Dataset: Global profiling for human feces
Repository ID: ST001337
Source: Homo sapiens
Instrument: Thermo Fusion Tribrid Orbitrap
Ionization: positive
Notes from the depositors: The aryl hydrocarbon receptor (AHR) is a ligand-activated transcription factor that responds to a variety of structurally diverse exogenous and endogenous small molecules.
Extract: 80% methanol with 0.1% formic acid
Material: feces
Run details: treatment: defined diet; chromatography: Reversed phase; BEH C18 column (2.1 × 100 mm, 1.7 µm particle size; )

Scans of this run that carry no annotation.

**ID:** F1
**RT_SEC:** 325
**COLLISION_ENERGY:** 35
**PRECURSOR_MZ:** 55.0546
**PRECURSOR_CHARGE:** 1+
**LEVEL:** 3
    52.5450 | 87
    53.1261 | 100

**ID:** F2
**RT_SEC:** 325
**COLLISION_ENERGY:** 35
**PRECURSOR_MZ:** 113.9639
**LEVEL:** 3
    50.5365 | 13
    56.1600 | 12
    72.9373 | 100
    81.7329 | 11

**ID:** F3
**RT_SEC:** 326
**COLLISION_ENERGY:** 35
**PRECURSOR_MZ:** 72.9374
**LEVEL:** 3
    53.4628 | 18
    55.9347 | 49
    72.9375 | 100

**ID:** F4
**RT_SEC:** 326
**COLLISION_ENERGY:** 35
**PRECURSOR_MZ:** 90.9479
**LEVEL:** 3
    60.6580 | 32
    72.9372 | 100
    73.0749 | 36
    75.8980 | 46

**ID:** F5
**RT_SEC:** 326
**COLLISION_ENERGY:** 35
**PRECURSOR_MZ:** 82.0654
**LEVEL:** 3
    55.0545 | 67
    82.0651 | 100

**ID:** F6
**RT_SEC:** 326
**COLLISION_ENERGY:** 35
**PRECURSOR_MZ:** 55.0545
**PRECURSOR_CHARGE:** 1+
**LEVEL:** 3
    53.0334 | 88
    53.0389 | 100
    53.0688 | 80

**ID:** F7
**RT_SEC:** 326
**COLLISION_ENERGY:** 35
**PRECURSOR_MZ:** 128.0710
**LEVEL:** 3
    83.9558 | 100

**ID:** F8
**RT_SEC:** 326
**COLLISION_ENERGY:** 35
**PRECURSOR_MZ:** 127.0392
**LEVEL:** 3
    53.0390 | 11
    56.8459 | 4
    109.0286 | 10
    127.0388 | 100

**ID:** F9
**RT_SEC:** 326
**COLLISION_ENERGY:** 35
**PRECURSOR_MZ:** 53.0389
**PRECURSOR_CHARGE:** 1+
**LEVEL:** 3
    51.0233 | 100
    53.0387 | 54

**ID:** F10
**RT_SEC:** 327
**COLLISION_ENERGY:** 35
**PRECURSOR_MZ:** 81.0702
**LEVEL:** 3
    53.0390 | 100
    63.0655 | 24
    79.0550 | 51
    81.0699 | 39

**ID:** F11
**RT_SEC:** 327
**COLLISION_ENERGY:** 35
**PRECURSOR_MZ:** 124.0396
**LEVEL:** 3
    78.0340 | 26
    78.0435 | 6
    80.0498 | 46
    96.0447 | 13
    105.3976 | 6
    124.0394 | 100

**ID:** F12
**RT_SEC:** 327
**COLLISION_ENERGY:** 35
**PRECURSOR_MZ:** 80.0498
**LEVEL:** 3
    53.0388 | 18
    80.0497 | 100

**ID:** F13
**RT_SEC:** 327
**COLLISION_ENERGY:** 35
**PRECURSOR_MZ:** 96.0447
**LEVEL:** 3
    68.0497 | 11
    78.0342 | 20
    96.0445 | 100

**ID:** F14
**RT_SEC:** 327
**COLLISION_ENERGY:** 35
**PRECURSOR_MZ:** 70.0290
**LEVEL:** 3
    51.9597 | 71
    52.3342 | 64
    52.3397 | 72
    54.4411 | 59
    54.6442 | 71
    55.0854 | 74
    55.2690 | 60
    55.5437 | 75
    56.1585 | 60
    56.5288 | 78
    57.2223 | 60
    57.3210 | 58
    59.6262 | 73
    60.8185 | 65
    67.6827 | 67
    70.0289 | 100

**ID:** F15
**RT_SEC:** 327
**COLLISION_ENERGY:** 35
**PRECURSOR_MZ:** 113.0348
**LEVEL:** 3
    56.5083 | 100
    60.7509 | 97
    75.9705 | 88
    92.0287 | 86

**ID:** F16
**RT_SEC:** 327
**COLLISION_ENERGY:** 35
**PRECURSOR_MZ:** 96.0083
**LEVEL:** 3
    51.0241 | 79
    52.8064 | 79
    53.2556 | 82
    53.2840 | 98
    57.6958 | 84
    58.1659 | 93
    59.4353 | 97
    59.9980 | 71
    60.8307 | 84
    60.8768 | 81
    63.0488 | 100
    63.6136 | 90
    63.6932 | 86
    65.4428 | 86
    66.9711 | 88
    68.6964 | 92
    69.9937 | 79
    72.0253 | 71
    73.9811 | 76
    74.7290 | 84
    77.0928 | 77
    77.1451 | 86
    80.0804 | 97
    82.3691 | 91
    92.1942 | 84

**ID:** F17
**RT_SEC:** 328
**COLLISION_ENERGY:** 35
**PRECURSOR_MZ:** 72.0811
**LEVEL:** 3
    54.8399 | 6
    55.0545 | 17
    56.0497 | 13
    57.0574 | 28
    67.1987 | 6
    68.5001 | 6
    70.0655 | 15
    72.0810 | 100

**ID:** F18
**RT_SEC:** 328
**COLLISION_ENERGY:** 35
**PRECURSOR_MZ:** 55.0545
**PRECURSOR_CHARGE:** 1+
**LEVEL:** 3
    51.0235 | 100
    53.3237 | 87

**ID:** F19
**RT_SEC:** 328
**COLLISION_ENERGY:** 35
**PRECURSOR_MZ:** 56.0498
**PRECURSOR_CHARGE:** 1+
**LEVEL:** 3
    50.8862 | 70
    53.0951 | 77
    53.3155 | 100
    53.5067 | 84
    54.1354 | 75
    54.3666 | 76
    56.0499 | 82

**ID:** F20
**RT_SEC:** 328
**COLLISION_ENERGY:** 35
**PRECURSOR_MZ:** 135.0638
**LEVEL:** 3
    65.8579 | 3
    71.0445 | 4
    72.8219 | 3
    79.0546 | 11
    80.0581 | 15
    106.0376 | 18
    106.0652 | 6
    107.0687 | 48
    117.0527 | 13
    135.0633 | 100

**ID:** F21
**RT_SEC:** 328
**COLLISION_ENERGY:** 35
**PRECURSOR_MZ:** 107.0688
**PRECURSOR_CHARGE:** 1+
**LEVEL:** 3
    52.0265 | 4
    77.0385 | 18
    78.0421 | 64
    79.0545 | 21
    80.0578 | 49
    91.0546 | 16
    95.0492 | 5
    96.0527 | 19
    107.0689 | 100

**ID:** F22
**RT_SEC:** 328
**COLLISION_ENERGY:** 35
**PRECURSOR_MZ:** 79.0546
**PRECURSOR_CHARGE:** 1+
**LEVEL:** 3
    51.0233 | 43
    52.0265 | 42
    53.0391 | 6
    77.0388 | 100
    79.0543 | 32

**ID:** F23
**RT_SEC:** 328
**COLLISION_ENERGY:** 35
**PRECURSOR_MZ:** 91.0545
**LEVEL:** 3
    63.0233 | 2
    65.0388 | 51
    91.0545 | 100

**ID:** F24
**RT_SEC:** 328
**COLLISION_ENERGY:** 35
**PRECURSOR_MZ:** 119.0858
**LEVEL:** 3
    91.0544 | 100
    117.0698 | 6
    119.0856 | 13

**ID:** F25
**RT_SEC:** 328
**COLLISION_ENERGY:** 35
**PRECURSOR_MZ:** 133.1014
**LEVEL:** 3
    51.4030 | 7
    55.0544 | 15
    56.9381 | 7
    67.0547 | 12
    79.0546 | 20
    91.0543 | 80
    105.0700 | 100
    107.6026 | 9
    133.1014 | 27

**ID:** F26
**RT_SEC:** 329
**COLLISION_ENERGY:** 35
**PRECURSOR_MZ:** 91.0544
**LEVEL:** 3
    63.0234 | 2
    65.0388 | 51
    91.0544 | 100

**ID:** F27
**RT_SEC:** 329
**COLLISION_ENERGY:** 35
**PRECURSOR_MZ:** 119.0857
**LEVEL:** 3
    67.1630 | 18
    91.0544 | 100
    119.0860 | 17

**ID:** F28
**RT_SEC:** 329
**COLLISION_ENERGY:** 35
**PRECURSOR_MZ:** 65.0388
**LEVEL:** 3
    51.0233 | 15
    61.8394 | 5
    65.0389 | 100

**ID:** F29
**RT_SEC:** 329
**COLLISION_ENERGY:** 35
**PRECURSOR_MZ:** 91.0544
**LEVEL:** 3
    65.0388 | 60
    87.2089 | 3
    89.0390 | 5
    91.0543 | 100

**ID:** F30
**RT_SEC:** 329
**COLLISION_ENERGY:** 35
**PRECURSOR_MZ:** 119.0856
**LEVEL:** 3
    67.7065 | 5
    71.0252 | 5
    79.0546 | 8
    89.9563 | 5
    91.0545 | 100
    103.0543 | 5
    117.0696 | 10
    119.0858 | 15

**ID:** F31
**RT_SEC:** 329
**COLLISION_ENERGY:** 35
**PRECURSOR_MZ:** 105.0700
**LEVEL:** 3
    60.8186 | 13
    77.0387 | 64
    79.0543 | 89
    95.0492 | 50
    103.0548 | 44
    105.0698 | 100

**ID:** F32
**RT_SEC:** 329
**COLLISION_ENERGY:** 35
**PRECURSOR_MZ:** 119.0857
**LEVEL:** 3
    91.0544 | 100
    117.0696 | 5
    119.0857 | 13

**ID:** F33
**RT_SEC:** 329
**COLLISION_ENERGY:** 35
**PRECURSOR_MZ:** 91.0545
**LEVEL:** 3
    63.0233 | 3
    65.0388 | 54
    91.0544 | 100

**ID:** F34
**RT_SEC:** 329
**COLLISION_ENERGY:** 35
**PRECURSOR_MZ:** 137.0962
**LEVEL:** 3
    55.0183 | 14
    67.0544 | 96
    67.1629 | 13
    73.1711 | 11
    79.0550 | 20
    81.0698 | 25
    91.0545 | 56
    93.0702 | 24
    95.0492 | 26
    95.0858 | 28
    98.9032 | 12
    109.0658 | 17
    119.0853 | 14
    137.0969 | 100

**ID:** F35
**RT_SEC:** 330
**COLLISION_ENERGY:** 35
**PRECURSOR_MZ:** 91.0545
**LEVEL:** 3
    59.2164 | 21
    65.0391 | 58
    91.0541 | 100

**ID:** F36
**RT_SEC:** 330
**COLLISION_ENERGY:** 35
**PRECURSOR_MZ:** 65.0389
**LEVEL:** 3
    52.6607 | 38
    53.7032 | 33
    54.2840 | 39
    54.7601 | 32
    55.9720 | 33
    65.0388 | 100

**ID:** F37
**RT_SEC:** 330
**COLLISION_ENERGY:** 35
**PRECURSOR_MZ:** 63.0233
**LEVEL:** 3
    50.3794 | 100
    51.7505 | 81
    51.8283 | 78
    53.2971 | 81
    56.3249 | 87
    56.6121 | 80
    56.8070 | 86
    57.5899 | 85
    58.7582 | 80
    58.8829 | 77
    60.1421 | 87

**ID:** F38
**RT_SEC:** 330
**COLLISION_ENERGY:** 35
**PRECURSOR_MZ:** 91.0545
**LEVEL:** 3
    65.0388 | 50
    91.0544 | 100

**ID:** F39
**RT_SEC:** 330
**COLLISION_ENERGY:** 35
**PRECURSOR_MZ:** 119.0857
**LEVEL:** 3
    51.2271 | 4
    69.6553 | 5
    91.0545 | 100
    101.4649 | 5
    117.0706 | 8
    119.0859 | 11

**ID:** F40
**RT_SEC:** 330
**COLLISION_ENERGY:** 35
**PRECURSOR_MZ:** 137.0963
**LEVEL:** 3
    51.1484 | 82
    53.0308 | 76
    53.4863 | 73
    57.5939 | 75
    59.0302 | 69
    61.0676 | 91
    61.3111 | 98
    73.1886 | 75
    74.4592 | 75
    79.6467 | 86
    81.8017 | 100
    82.1554 | 73
    83.1308 | 75
    91.4725 | 73
    92.4162 | 73
    95.0862 | 69
    95.4528 | 82
    100.9437 | 93
    107.3627 | 73
    130.7933 | 84
    137.0959 | 87
